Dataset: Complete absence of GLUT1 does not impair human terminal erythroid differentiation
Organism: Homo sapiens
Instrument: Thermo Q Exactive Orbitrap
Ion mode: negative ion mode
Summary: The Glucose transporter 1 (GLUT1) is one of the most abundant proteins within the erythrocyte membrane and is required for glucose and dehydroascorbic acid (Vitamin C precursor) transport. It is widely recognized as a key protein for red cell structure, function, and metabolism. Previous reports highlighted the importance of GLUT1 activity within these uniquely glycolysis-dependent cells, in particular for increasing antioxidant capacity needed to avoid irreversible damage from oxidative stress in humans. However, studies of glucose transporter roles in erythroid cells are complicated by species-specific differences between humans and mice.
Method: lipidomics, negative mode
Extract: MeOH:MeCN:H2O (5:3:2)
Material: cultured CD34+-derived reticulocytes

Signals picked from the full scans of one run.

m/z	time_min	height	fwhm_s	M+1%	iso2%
351.2178	4.85	1.1e4	10	-	-
365.2331	4.85	6.0e3	5	-	-
251.1653	4.86	1.2e4	11	-	-
355.9203	4.86	9.3e3	3	-	-
267.1968	4.86	8.4e3	9	-	-
282.9578	4.87	2.6e4	8	-	-
207.1022	4.88	1.1e4	10	-	-
1085.1281	4.88	7.4e3	5	-	-
277.1963	4.89	1.0e4	6	-	-
235.1702	4.89	8.9e3	3	-	-
200.1367	4.89	8.4e3	7	-	-
367.9353	4.89	8.3e3	5	-	-
804.1055	4.89	7.6e3	6	-	-
396.2473	4.89	6.4e3	4	-	-
307.1554	4.90	1.3e4	11	-	-
194.0817	4.90	6.5e3	2	-	-
232.0613	4.90	6.2e3	3	-	-
239.1650	4.91	1.0e4	3	-	-
373.0452	4.91	8.1e3	8	-	-
167.0368	4.91	6.8e3	6	-	-
803.1057	4.91	9.8e3	7	-	-
338.0664	4.91	7.1e3	4	-	-
818.1580	4.95	9.1e3	2	-	-
